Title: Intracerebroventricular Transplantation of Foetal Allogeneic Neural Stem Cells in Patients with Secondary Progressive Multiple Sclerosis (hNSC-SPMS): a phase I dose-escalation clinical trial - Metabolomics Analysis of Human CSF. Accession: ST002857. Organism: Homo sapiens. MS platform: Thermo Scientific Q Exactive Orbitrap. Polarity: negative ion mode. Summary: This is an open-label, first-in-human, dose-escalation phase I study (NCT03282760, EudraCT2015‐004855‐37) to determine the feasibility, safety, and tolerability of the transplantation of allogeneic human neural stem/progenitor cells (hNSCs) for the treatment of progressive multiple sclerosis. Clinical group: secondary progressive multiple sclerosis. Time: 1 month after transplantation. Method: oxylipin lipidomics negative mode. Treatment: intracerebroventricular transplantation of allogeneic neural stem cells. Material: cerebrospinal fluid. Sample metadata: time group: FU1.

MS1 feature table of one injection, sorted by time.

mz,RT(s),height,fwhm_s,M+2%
242.1758,224,4.1e4,16,-
517.2442,224,3.8e4,2,-
241.2169,224,3.5e4,4,-
397.2213,224,2.7e4,2,-
572.1714,224,2.6e4,1,-
557.0874,224,2.5e4,2,-
201.9403,224,2.2e4,18,-
199.0218,224,2.1e4,21,-
301.0232,224,2.8e5,2,-
367.0293,224,2.7e5,2,51
375.0246,224,2.6e5,2,19
315.0580,224,2.0e5,3,-
241.0024,224,1.2e5,2,-
421.0845,224,9.9e4,2,-
282.9950,224,9.4e4,2,-
259.0131,224,8.8e4,2,-
243.0179,224,7.7e4,2,-
334.0486,224,7.1e4,2,-
283.2644,224,6.3e4,6,-
626.1073,224,6.0e4,2,-
573.3649,224,5.8e4,3,-
284.9745,224,5.4e4,1,-
323.2206,224,5.3e4,3,-
554.1250,224,5.3e4,1,-
548.0904,224,4.7e4,2,-
302.0225,224,4.2e4,2,-
256.2361,224,4.0e4,4,-
658.1353,224,3.7e4,2,-
116.9196,224,3.6e4,31,-
559.0882,224,3.5e4,1,-
345.2284,224,3.4e4,2,-
315.0217,224,2.8e4,2,-
413.1551,224,2.4e4,10,-
706.1758,224,2.4e4,1,-
172.9571,224,2.3e4,25,-
502.2088,224,2.3e4,4,-
319.0340,224,2.1e4,5,-
357.0140,224,2.7e5,2,18
222.6789,224,8.4e4,5,-
361.0633,224,4.5e4,2,-
208.9757,224,4.3e4,2,-
316.0573,224,4.2e4,2,-
311.0629,224,3.8e4,3,-
174.0011,224,2.8e4,16,-
317.0545,224,2.7e4,2,-
154.0499,224,2.6e4,24,-
132.9222,224,2.5e4,34,-
197.1175,224,2.3e4,20,-
257.1032,224,2.3e4,13,-
283.9944,224,2.1e4,2,-
236.1051,225,2.2e5,2,-
221.1544,225,1.6e5,2,-
351.0346,225,1.3e5,4,-
361.1635,225,8.2e4,2,-
353.0313,225,6.6e4,3,-
405.0895,225,5.7e4,3,-
309.0837,225,5.2e4,4,-
220.1464,225,3.9e4,2,-
129.0181,225,2.2e4,12,-
431.2649,225,4.2e4,1,-
209.1541,225,2.7e4,14,-
243.1239,225,2.5e4,13,-
431.2287,225,2.4e4,4,-
705.3288,226,3.4e5,2,11
695.3002,226,4.3e4,2,-
257.1758,226,2.7e5,2,-
467.2651,226,7.7e4,2,-
237.0438,226,6.4e4,4,-
253.0752,226,5.3e4,3,-
279.1580,226,4.9e4,2,-
118.9255,226,3.2e4,2,-
331.2492,226,2.5e4,2,-
315.1813,227,3.8e4,6,-
393.2284,227,3.8e4,2,-
445.2961,227,1.2e5,2,-
343.2127,228,8.9e4,3,-
431.2192,228,5.8e4,2,-
341.2334,228,3.1e4,5,-
315.1371,228,2.7e4,2,-
285.1345,229,1.6e5,2,-
223.3761,229,9.2e4,4,-
239.4456,229,4.5e4,4,-
431.2650,229,3.6e4,2,-
453.2052,229,2.2e4,19,-
115.9194,229,2.5e5,32,-
222.6835,229,4.8e4,6,-
411.0013,230,3.2e4,2,-
299.0438,230,1.2e5,3,-
425.0535,230,1.1e5,2,45
365.0345,230,4.1e4,2,-
761.3548,230,3.0e4,4,-
431.0327,231,2.3e5,3,20
389.0767,231,2.1e5,2,20
483.9983,231,1.8e5,3,-
243.1965,231,1.1e5,3,-
329.0915,231,6.3e4,3,-
381.9502,231,5.7e4,3,-
449.0435,231,5.4e4,2,-
495.2637,231,4.6e4,1,-
386.9525,231,4.2e4,2,-
